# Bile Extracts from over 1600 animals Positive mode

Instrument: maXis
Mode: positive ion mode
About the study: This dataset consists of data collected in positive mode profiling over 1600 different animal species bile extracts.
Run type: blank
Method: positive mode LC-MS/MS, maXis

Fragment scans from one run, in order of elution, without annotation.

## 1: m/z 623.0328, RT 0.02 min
[
623.032; 100
558.020; 33
541.011; 13
540.006; 97
478.983; 5
477.989; 42
475.992; 20
457.982; 7
455.987; 19
415.975; 15
413.973; 15
395.964; 5
393.969; 20
351.958; 8
333.951; 5
331.953; 11
311.945; 4
291.938; 5
289.940; 5
287.949; 5
269.936; 5
245.939; 4
]

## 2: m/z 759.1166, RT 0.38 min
[
623.031; 18
622.031; 100
621.909; 4
540.001; 4
138.091; 12
122.071; 5
121.065; 42
]

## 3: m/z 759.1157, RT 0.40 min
[
624.046; 4
623.035; 17
622.979; 8
622.031; 100
621.857; 7
581.463; 3
540.008; 5
539.966; 4
477.990; 5
138.092; 10
136.056; 5
121.065; 42
]

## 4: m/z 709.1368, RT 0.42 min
[
705.974; 4
624.075; 3
623.029; 19
622.028; 100
621.931; 15
558.021; 4
540.013; 4
]

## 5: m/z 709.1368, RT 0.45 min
[
623.028; 15
622.951; 3
622.031; 100
621.943; 11
540.025; 3
477.986; 3
]

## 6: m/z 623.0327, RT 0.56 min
[
623.033; 95
558.015; 31
541.004; 12
540.007; 100
478.985; 4
477.990; 41
475.991; 24
457.985; 7
455.986; 21
415.971; 15
413.975; 16
393.969; 24
353.959; 4
351.956; 10
331.951; 12
311.948; 5
291.941; 5
290.926; 5
289.940; 9
287.950; 7
274.933; 5
269.938; 5
]

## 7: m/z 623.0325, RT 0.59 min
[
623.031; 97
559.025; 4
558.017; 30
541.010; 12
540.005; 100
478.989; 5
477.988; 42
475.992; 22
457.984; 6
455.985; 22
415.972; 15
413.978; 15
395.968; 5
393.968; 25
373.964; 6
353.952; 6
351.958; 10
331.953; 13
329.959; 5
291.931; 4
289.943; 7
269.937; 5
]

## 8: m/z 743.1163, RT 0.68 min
[
624.017; 6
623.026; 10
622.031; 100
621.901; 6
621.857; 5
540.000; 4
497.015; 4
477.922; 4
122.095; 16
105.069; 19
105.045; 3
]

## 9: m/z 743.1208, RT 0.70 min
[
644.003; 5
623.043; 9
622.981; 8
622.029; 100
621.899; 7
602.030; 3
584.930; 4
540.011; 4
304.907; 3
123.096; 3
122.097; 13
106.076; 6
105.069; 24
]

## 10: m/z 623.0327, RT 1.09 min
[
623.033; 98
559.018; 5
558.016; 34
541.011; 11
540.006; 100
478.977; 6
477.988; 44
475.994; 23
457.987; 7
455.987; 20
415.970; 15
413.977; 16
395.967; 6
393.969; 23
373.961; 4
353.961; 5
351.960; 10
331.954; 12
329.958; 5
291.940; 5
290.924; 6
289.943; 8
]

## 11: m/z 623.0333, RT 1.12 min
[
623.031; 86
559.022; 5
558.016; 33
541.008; 11
540.005; 100
478.979; 5
477.990; 42
475.995; 25
457.984; 9
455.983; 19
415.974; 16
413.977; 18
395.967; 5
393.968; 23
373.965; 5
353.952; 5
351.959; 9
333.952; 6
331.954; 13
290.924; 5
289.943; 10
125.993; 5
]

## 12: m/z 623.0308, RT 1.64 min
[
623.032; 89
559.020; 6
558.018; 35
541.008; 13
540.006; 100
477.991; 40
475.994; 24
457.983; 7
455.985; 24
415.973; 14
413.976; 16
395.969; 4
393.969; 24
373.964; 6
353.957; 4
351.961; 11
331.953; 11
329.957; 5
291.936; 4
289.943; 7
287.950; 5
269.934; 6
]

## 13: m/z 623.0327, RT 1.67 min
[
623.033; 86
558.017; 35
541.010; 11
540.006; 100
478.989; 6
477.990; 39
475.992; 22
457.980; 6
455.987; 21
415.973; 16
413.977; 15
393.970; 22
353.955; 6
352.943; 5
351.959; 8
333.947; 5
331.952; 15
329.960; 5
290.924; 4
289.942; 8
287.947; 5
269.933; 4
]

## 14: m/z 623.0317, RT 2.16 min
[
623.031; 93
558.019; 35
541.010; 11
540.007; 100
478.985; 5
477.988; 37
475.991; 22
457.985; 5
455.986; 21
415.972; 15
413.978; 15
395.966; 6
393.969; 26
373.963; 5
353.954; 5
351.956; 9
331.952; 11
291.938; 4
290.928; 5
289.942; 7
287.947; 5
269.938; 5
]

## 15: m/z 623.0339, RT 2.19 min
[
623.032; 84
558.015; 32
541.009; 12
540.005; 100
478.987; 6
477.988; 38
475.992; 22
457.983; 6
455.984; 18
415.969; 12
413.977; 19
395.965; 5
393.968; 23
373.964; 5
353.956; 5
351.960; 10
331.952; 10
291.939; 4
289.943; 6
287.948; 4
269.936; 4
125.992; 4
]

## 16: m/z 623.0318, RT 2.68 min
[
623.033; 93
558.016; 38
541.011; 13
540.008; 100
478.978; 5
477.988; 40
475.994; 25
457.982; 6
455.990; 22
415.970; 13
413.975; 15
395.964; 4
393.968; 22
353.957; 6
351.958; 9
331.955; 14
329.957; 5
311.943; 5
291.938; 5
289.942; 8
287.945; 5
125.990; 5
]

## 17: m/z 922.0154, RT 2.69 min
[
922.016; 100
677.992; 4
303.068; 5
302.989; 2
302.073; 10
301.073; 77
300.989; 5
]

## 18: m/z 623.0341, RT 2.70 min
[
623.032; 91
559.024; 5
558.019; 34
541.010; 13
540.008; 100
477.989; 40
475.993; 20
457.981; 5
455.987; 18
416.966; 4
415.972; 16
413.977; 12
393.973; 24
373.963; 4
353.956; 7
351.960; 7
331.953; 11
329.956; 4
309.949; 5
290.929; 4
289.944; 8
269.937; 6
]

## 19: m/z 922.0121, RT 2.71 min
[
922.018; 100
790.040; 2
789.973; 3
678.017; 2
644.025; 2
621.966; 3
511.447; 2
479.905; 2
303.067; 3
303.037; 2
302.075; 2
301.072; 23
286.130; 2
249.134; 2
]

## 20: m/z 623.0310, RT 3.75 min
[
623.033; 97
559.021; 4
558.016; 35
541.009; 13
540.006; 100
478.987; 4
477.987; 41
475.992; 25
457.983; 7
455.987; 17
415.973; 17
413.976; 15
393.971; 23
373.961; 4
353.952; 5
352.943; 5
351.960; 9
331.953; 11
291.938; 4
289.941; 7
287.949; 5
245.935; 4
]

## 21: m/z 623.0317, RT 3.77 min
[
623.032; 86
558.020; 32
541.008; 12
540.007; 100
477.988; 40
475.993; 21
457.984; 5
455.986; 20
415.973; 11
413.974; 16
395.967; 4
393.968; 26
391.975; 4
351.958; 9
333.945; 4
331.955; 13
311.944; 4
291.939; 4
289.942; 6
287.951; 4
269.941; 4
125.993; 4
]

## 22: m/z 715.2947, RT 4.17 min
[
370.144; 5
369.142; 28
339.113; 4
338.113; 17
337.114; 100
]

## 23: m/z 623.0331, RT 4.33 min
[
623.031; 100
559.018; 4
558.018; 33
541.007; 13
540.005; 99
478.984; 5
477.987; 40
476.985; 4
475.995; 23
457.988; 6
455.988; 19
415.971; 17
413.975; 14
395.968; 6
393.967; 20
351.959; 8
333.947; 5
331.951; 10
311.945; 4
289.942; 7
287.947; 4
269.937; 5
]

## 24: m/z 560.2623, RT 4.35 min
[
560.260; 100
558.248; 3
557.229; 3
524.229; 7
430.056; 3
426.869; 4
337.256; 3
211.156; 3
203.944; 4
149.073; 4
95.087; 3
]

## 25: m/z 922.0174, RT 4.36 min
[
922.014; 100
902.061; 2
790.051; 2
789.995; 4
789.945; 2
728.067; 3
709.589; 2
634.040; 2
561.263; 2
560.261; 6
520.241; 2
483.226; 2
480.275; 4
480.164; 2
463.279; 2
462.266; 14
432.273; 3
318.248; 2
306.204; 2
208.046; 5
]

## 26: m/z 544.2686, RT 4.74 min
[
544.267; 100
542.247; 5
527.283; 2
526.252; 4
524.210; 2
508.235; 2
345.998; 2
319.252; 2
242.003; 2
]

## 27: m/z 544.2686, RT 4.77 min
[
544.265; 100
542.255; 3
541.346; 2
540.236; 2
527.261; 3
526.255; 6
526.214; 3
524.210; 2
518.212; 2
432.165; 2
398.094; 2
339.217; 2
315.052; 2
286.144; 2
135.115; 2
123.082; 2
]

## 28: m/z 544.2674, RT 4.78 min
[
544.269; 100
542.255; 3
542.209; 3
541.230; 1
538.281; 2
538.229; 2
528.267; 1
527.256; 1
526.256; 4
525.235; 1
524.250; 2
524.189; 2
520.222; 2
518.207; 2
518.163; 2
508.257; 1
339.274; 2
321.258; 1
244.020; 2
242.002; 2
241.975; 1
177.122; 1
]

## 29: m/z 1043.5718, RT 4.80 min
[
1043.567; 21
1040.544; 5
1039.521; 5
1023.610; 4
1023.561; 6
1021.600; 4
546.272; 13
545.271; 31
545.165; 4
544.271; 100
544.064; 3
524.295; 6
523.289; 17
522.288; 48
504.271; 8
500.308; 7
482.292; 4
466.288; 7
465.280; 4
464.284; 15
464.228; 4
]

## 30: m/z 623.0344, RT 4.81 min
[
623.035; 98
559.024; 5
558.017; 37
541.014; 9
540.006; 100
478.985; 5
477.989; 45
475.993; 25
457.989; 7
455.986; 19
415.968; 14
413.971; 12
393.969; 22
373.961; 4
353.953; 4
351.960; 9
333.949; 5
331.954; 14
290.929; 4
289.942; 7
269.940; 4
204.975; 4
]

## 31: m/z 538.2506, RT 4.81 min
[
538.252; 100
536.399; 1
522.241; 2
521.244; 5
521.207; 3
520.980; 1
520.247; 20
504.250; 2
504.199; 1
503.231; 4
503.172; 1
502.222; 11
502.113; 1
486.248; 1
223.152; 1
191.113; 1
]

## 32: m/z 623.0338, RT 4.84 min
[
623.033; 100
558.017; 30
541.010; 14
540.005; 98
478.993; 5
477.990; 35
475.991; 19
457.990; 6
455.985; 21
445.326; 4
415.969; 12
413.979; 18
411.973; 4
393.970; 22
391.975; 5
351.958; 8
333.951; 5
331.949; 10
329.948; 4
289.938; 7
287.945; 5
269.936; 4
]

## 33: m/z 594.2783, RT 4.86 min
[
594.273; 100
580.254; 2
578.232; 2
577.285; 3
576.263; 15
540.237; 3
537.208; 2
518.203; 6
299.068; 2
]

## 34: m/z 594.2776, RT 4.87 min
[
594.279; 100
592.249; 5
591.321; 10
576.258; 27
576.197; 4
558.257; 6
556.230; 7
539.251; 5
538.253; 8
518.209; 9
495.282; 5
419.880; 4
]

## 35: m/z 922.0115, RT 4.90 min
[
922.013; 100
839.135; 4
780.153; 4
677.987; 6
656.248; 4
544.237; 5
301.144; 6
241.072; 4
]

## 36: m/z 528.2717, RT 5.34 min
[
528.274; 100
510.274; 3
280.935; 3
161.133; 4
158.949; 3
]

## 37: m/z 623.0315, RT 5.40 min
[
623.031; 94
558.013; 35
541.012; 11
540.007; 100
477.988; 38
475.990; 25
457.982; 6
455.988; 21
437.198; 5
415.973; 17
413.977; 17
393.970; 23
373.961; 7
353.958; 6
351.956; 8
333.949; 5
331.953; 16
311.945; 6
290.926; 7
289.940; 10
269.934; 5
125.993; 5
]

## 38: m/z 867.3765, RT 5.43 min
[
807.667; 3
714.283; 4
456.178; 4
455.181; 14
455.145; 9
454.170; 28
453.168; 100
453.051; 6
452.165; 3
437.191; 8
249.146; 4
]

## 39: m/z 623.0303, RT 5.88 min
[
623.029; 98
558.016; 33
541.012; 13
540.006; 100
478.984; 5
477.987; 42
477.916; 5
475.992; 23
457.986; 7
455.984; 22
415.971; 14
413.979; 15
393.965; 27
373.970; 6
353.955; 5
351.960; 9
333.953; 5
331.954; 10
311.945; 7
292.918; 6
290.924; 6
289.940; 7
]

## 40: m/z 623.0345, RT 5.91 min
[
623.034; 100
559.019; 6
558.017; 28
541.012; 11
540.008; 100
539.896; 6
539.872; 5
478.995; 6
477.990; 35
475.993; 28
457.987; 8
455.987; 16
415.971; 17
413.976; 17
393.974; 21
353.951; 7
351.962; 13
331.954; 15
329.959; 6
291.929; 6
289.941; 10
287.948; 6
]

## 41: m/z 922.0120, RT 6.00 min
[
922.015; 100
789.989; 7
706.256; 5
564.931; 5
376.060; 6
301.071; 6
262.055; 5
167.076; 5
135.007; 6
]

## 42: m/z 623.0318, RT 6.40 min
[
623.032; 84
559.024; 6
558.016; 36
541.004; 17
540.006; 100
478.986; 5
477.984; 35
475.992; 20
457.984; 7
455.991; 20
415.966; 12
413.974; 20
393.971; 20
353.954; 4
351.960; 6
333.951; 5
331.951; 12
290.927; 7
289.945; 5
288.931; 6
287.950; 5
125.991; 4
]

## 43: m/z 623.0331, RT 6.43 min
[
623.032; 100
558.017; 37
541.013; 13
540.005; 99
478.991; 10
477.990; 45
475.992; 28
457.993; 6
455.988; 19
415.971; 11
413.974; 15
413.921; 5
395.962; 5
393.968; 28
373.973; 5
353.957; 5
351.964; 9
331.952; 14
290.924; 5
289.943; 10
287.949; 7
267.936; 5
]

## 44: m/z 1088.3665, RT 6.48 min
[
645.007; 15
644.964; 10
644.010; 100
485.370; 4
485.342; 4
468.353; 13
467.342; 39
467.286; 6
135.001; 5
]

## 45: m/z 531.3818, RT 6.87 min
[
531.387; 100
489.200; 5
134.999; 9
124.994; 6
]

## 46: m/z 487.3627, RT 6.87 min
[
487.357; 100
235.098; 5
172.063; 6
149.091; 6
]

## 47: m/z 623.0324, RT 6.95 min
[
623.032; 89
559.025; 7
558.015; 41
541.008; 14
540.007; 100
478.967; 5
477.985; 40
477.910; 6
475.991; 22
457.974; 6
455.986; 17
415.974; 15
415.938; 7
413.980; 16
393.967; 24
352.950; 6
351.960; 11
349.966; 5
333.943; 5
331.950; 15
289.940; 6
125.992; 7
]

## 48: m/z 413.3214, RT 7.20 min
[
337.208; 100
319.197; 50
318.180; 44
226.124; 37
197.135; 39
151.081; 46
135.076; 49
124.999; 44
105.061; 54
]

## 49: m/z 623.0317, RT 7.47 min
[
623.032; 89
558.018; 39
541.012; 8
540.005; 100
539.908; 9
477.991; 38
475.991; 22
457.968; 5
455.985; 14
415.974; 13
413.975; 17
411.979; 5
393.966; 24
373.965; 5
351.949; 8
349.971; 5
331.949; 17
291.941; 5
289.937; 7
287.943; 8
285.953; 4
269.943; 5
]

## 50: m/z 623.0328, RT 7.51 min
[
623.030; 81
558.017; 43
541.013; 9
540.005; 100
477.989; 29
475.996; 22
457.980; 10
455.988; 21
416.950; 8
415.975; 16
414.960; 6
413.984; 13
413.960; 9
395.966; 8
393.969; 20
351.958; 7
333.953; 6
331.953; 12
329.958; 6
291.938; 7
289.946; 11
269.940; 6
]

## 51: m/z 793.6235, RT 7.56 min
[
625.530; 6
406.286; 5
406.249; 6
362.299; 7
267.178; 6
266.171; 34
251.182; 12
250.176; 100
248.160; 10
237.166; 7
236.161; 48
221.173; 12
206.153; 13
193.140; 7
192.136; 6
185.078; 8
184.073; 88
180.097; 6
178.119; 9
164.098; 10
146.982; 26
136.069; 6
]

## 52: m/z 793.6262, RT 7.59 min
[
737.530; 5
723.490; 5
654.562; 4
651.522; 4
625.492; 4
577.483; 4
378.907; 5
362.311; 4
266.173; 12
250.174; 37
236.161; 12
221.172; 4
216.916; 7
206.153; 6
186.075; 10
184.072; 100
184.026; 4
178.110; 7
171.117; 4
164.105; 9
146.981; 25
137.042; 4
]

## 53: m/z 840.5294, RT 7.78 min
[
808.605; 5
783.570; 13
783.506; 8
782.565; 24
782.487; 11
724.492; 13
723.481; 20
655.563; 6
649.540; 5
599.492; 13
577.516; 15
504.852; 4
437.184; 7
241.937; 4
226.946; 12
185.076; 9
184.074; 100
184.031; 9
181.120; 6
146.982; 35
117.071; 5
]

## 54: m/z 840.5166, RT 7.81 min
[
808.599; 4
784.564; 9
783.570; 7
783.526; 6
782.571; 29
782.493; 10
781.581; 5
780.543; 5
724.493; 7
723.496; 12
723.458; 8
650.518; 4
599.504; 16
597.449; 4
470.751; 4
352.961; 5
226.951; 13
200.951; 7
185.072; 9
184.072; 100
147.985; 6
146.979; 21
]

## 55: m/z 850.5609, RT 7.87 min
[
784.611; 8
784.575; 9
783.565; 43
782.569; 51
782.408; 9
725.473; 9
724.505; 21
723.488; 43
723.421; 15
601.526; 7
600.503; 19
600.435; 9
599.496; 57
599.425; 9
578.523; 13
577.524; 14
504.339; 9
478.325; 8
442.257; 8
200.952; 11
184.074; 37
146.982; 100
]

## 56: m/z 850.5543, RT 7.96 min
[
784.598; 9
783.575; 23
782.575; 60
725.507; 6
724.488; 14
723.503; 43
723.422; 7
721.485; 5
600.499; 15
600.429; 7
599.496; 20
597.479; 7
578.513; 11
577.514; 12
577.469; 10
478.337; 7
310.937; 10
265.255; 7
184.076; 18
164.998; 10
147.988; 9
146.983; 100
]

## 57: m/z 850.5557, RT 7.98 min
[
784.585; 10
783.555; 31
782.568; 100
724.503; 19
724.463; 13
723.505; 38
723.471; 35
670.607; 12
668.648; 7
600.509; 23
600.471; 11
599.495; 42
578.528; 15
577.513; 22
504.352; 9
467.238; 8
226.948; 8
200.949; 13
185.072; 8
184.073; 29
164.986; 15
146.981; 89
]

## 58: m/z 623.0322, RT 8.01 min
[
623.028; 98
558.009; 33
541.003; 24
540.003; 100
539.896; 9
477.990; 54
475.990; 35
455.987; 30
415.976; 19
413.977; 26
413.893; 7
395.965; 7
393.970; 29
373.943; 9
351.957; 11
349.966; 10
331.955; 24
291.931; 11
290.005; 8
289.944; 9
287.935; 8
125.991; 7
]

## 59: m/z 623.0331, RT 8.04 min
[
623.038; 68
558.017; 35
541.008; 9
540.977; 6
540.003; 100
478.984; 10
477.992; 32
477.929; 7
475.994; 27
455.993; 18
415.977; 20
413.980; 13
393.976; 23
373.980; 6
351.964; 11
349.959; 5
331.953; 17
309.947; 6
289.946; 6
287.948; 5
168.008; 6
125.991; 6
]

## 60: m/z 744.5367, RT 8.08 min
[
605.541; 5
604.547; 12
603.531; 36
603.485; 6
601.513; 12
342.886; 5
341.298; 10
336.935; 5
268.269; 6
226.947; 10
208.965; 5
200.951; 31
200.008; 5
185.076; 14
184.071; 100
153.126; 7
151.146; 6
147.118; 10
95.089; 11
]

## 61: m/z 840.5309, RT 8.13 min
[
833.598; 6
784.573; 5
783.564; 12
782.560; 18
782.499; 12
724.488; 10
723.479; 19
649.523; 9
600.502; 11
599.493; 19
578.519; 6
577.527; 6
362.938; 9
352.911; 6
295.911; 5
226.954; 10
226.918; 6
185.074; 15
184.073; 100
158.964; 6
146.982; 38
146.960; 6
]

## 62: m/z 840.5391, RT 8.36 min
[
808.569; 7
783.592; 10
783.542; 8
782.566; 36
781.554; 9
780.559; 19
725.510; 6
724.488; 9
723.499; 13
721.469; 8
599.498; 13
599.444; 10
597.456; 11
577.521; 18
430.915; 6
294.941; 7
270.986; 6
226.953; 15
185.077; 12
184.074; 100
164.992; 9
146.981; 51
]

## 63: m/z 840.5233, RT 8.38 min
[
783.613; 6
783.564; 12
783.491; 6
782.574; 28
780.576; 11
780.527; 8
773.530; 6
725.494; 6
724.483; 6
723.529; 7
723.478; 22
721.474; 6
599.494; 8
577.510; 10
362.924; 7
336.936; 6
226.955; 19
216.923; 6
185.075; 8
184.073; 100
146.981; 48
146.948; 5
]
